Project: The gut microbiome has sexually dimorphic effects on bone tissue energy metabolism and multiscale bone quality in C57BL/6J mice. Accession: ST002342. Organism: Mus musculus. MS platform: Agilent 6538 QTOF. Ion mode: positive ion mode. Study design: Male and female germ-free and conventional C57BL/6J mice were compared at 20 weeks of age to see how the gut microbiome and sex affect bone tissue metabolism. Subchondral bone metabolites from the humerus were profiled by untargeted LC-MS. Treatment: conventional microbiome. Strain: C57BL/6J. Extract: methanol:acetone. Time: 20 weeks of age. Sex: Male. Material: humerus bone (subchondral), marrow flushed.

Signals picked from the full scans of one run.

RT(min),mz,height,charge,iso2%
8.58,138.101,2.2e4,-,-
8.77,138.097,2.3e4,-,-
8.79,124.082,2.9e5,-,-
9.22,136.927,1.2e4,-,-
9.24,104.104,4.2e5,1,-
9.24,258.107,2.0e5,1,2
9.24,280.084,1.2e5,-,-
9.24,537.188,9.1e4,1,-
9.24,184.070,3.2e4,1,-
9.24,111.510,1.8e4,-,-
9.24,605.173,1.6e4,-,-
9.24,124.998,1.5e4,-,-
9.24,135.919,1.4e4,-,-
9.24,166.061,1.2e4,-,-
9.24,342.058,9.1e3,-,-
9.26,221.015,3.1e4,1,-
9.26,118.919,2.5e4,-,-
9.26,281.092,1.2e4,-,-
9.26,622.162,1.0e4,-,-
9.26,112.987,8.8e3,-,-
10.10,124.086,2.3e5,-,-
10.24,124.082,2.2e5,-,-
10.51,138.101,1.5e4,-,-
10.69,138.097,1.5e4,1,-
11.08,124.086,1.8e5,-,-
11.44,124.082,1.7e5,-,-
11.58,138.097,1.3e4,-,-
13.03,138.097,9.7e3,-,-
13.31,138.097,9.0e3,-,-
13.53,138.097,1.0e4,-,-
14.71,124.086,8.4e4,-,-
14.89,124.082,8.2e4,-,-
15.73,124.086,7.0e4,-,-
17.46,124.086,3.8e4,-,-
18.21,113.006,1.1e4,1,-
18.32,124.086,2.7e4,-,-
18.37,106.001,6.9e4,-,-
18.71,112.954,1.4e4,-,-
18.75,104.005,3.2e4,-,-
18.82,131.999,2.3e4,-,-
18.82,113.961,1.4e4,-,-
18.85,122.961,1.0e5,-,-
18.87,109.940,1.0e5,-,-
18.96,141.953,9.5e3,-,-
19.05,115.956,1.0e4,-,-
19.09,194.932,1.1e4,-,-
19.12,140.956,9.2e3,-,-
19.28,100.928,9.2e3,-,-
20.00,124.086,1.9e4,-,-
20.82,124.086,1.6e4,-,-
21.73,100.953,8.8e3,-,-
22.11,107.965,4.9e4,-,-
22.16,147.087,1.1e4,-,-
22.18,124.082,1.7e6,1,-
22.23,138.097,2.0e5,1,-
22.23,166.128,1.9e4,1,-
22.23,217.103,1.0e4,-,-
22.25,152.115,2.9e4,1,-
22.25,139.104,1.8e4,-,-
22.39,217.097,1.2e4,-,-
22.48,243.936,1.4e4,-,-
22.55,284.326,1.4e4,1,-
22.55,200.950,1.1e4,-,-
22.68,137.106,1.6e4,-,-
22.75,362.917,1.3e4,-,-
22.75,200.945,1.2e4,-,-
22.77,217.103,9.5e3,-,-
22.91,217.097,1.1e4,-,-
22.93,216.918,2.6e4,-,-
23.02,200.950,1.2e4,-,-
23.23,200.950,1.0e4,-,-
23.29,362.917,1.8e4,-,-
23.39,702.850,1.2e4,1,-
23.45,608.866,1.1e4,-,-
23.45,200.945,9.8e3,-,-
23.54,362.917,1.9e4,-,-
23.84,217.097,8.8e3,-,-
23.91,137.110,1.2e4,-,-
24.00,362.924,1.7e4,-,-
24.11,362.917,1.5e4,-,-
24.75,124.086,1.3e5,-,-
